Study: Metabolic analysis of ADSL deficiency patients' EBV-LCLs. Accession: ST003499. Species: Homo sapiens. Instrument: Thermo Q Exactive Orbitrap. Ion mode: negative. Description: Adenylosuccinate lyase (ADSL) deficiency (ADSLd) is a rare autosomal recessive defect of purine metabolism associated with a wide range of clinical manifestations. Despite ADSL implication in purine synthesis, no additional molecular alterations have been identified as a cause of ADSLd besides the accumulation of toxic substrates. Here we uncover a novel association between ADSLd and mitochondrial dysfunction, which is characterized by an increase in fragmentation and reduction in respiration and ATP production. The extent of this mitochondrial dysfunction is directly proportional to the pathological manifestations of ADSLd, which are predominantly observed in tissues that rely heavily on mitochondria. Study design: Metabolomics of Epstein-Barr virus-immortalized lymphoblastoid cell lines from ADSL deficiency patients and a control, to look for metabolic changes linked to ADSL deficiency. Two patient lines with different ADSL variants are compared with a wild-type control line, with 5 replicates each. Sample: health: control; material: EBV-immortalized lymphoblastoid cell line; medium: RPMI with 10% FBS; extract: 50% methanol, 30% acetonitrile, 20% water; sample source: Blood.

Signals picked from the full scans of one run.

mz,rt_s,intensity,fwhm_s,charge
73.030,433,4.9e5,10,-
260.980,433,4.5e5,25,-
308.013,435,1.5e5,20,-
219.164,435,1.1e5,78,-
413.978,435,7.5e4,23,-
139.985,435,7.2e4,15,-
258.982,436,4.8e5,25,-
85.030,436,4.2e5,21,-
101.025,436,4.0e5,68,-
143.035,436,2.1e5,145,-
71.014,436,1.7e5,33,-
80.012,437,3.5e5,24,-
76.970,437,3.3e5,19,-
113.025,437,3.0e5,31,-
225.796,437,1.1e5,35,-
125.024,437,6.4e4,40,-
202.049,438,3.6e5,19,-
102.056,440,6.4e5,53,-
242.042,440,1.9e5,19,-
126.905,440,1.5e5,188,-
348.006,440,9.7e4,23,-
360.131,441,1.7e5,15,-
417.190,441,8.5e4,14,-
162.023,441,7.6e4,18,-
242.052,442,4.9e5,24,-
349.162,442,7.2e4,21,-
125.900,443,4.4e5,37,-
212.835,443,2.3e5,175,-
315.094,443,6.9e4,11,-
253.145,443,5.8e4,117,-
214.833,445,2.6e5,142,-
221.801,445,1.5e5,28,-
277.145,445,6.3e4,48,-
208.098,445,5.9e4,79,-
216.831,446,1.1e5,170,-
112.015,447,1.8e5,15,-
72.993,447,8.1e4,65,-
95.980,449,5.0e5,20,-
78.919,449,2.2e5,33,-
123.057,450,1.1e5,201,-
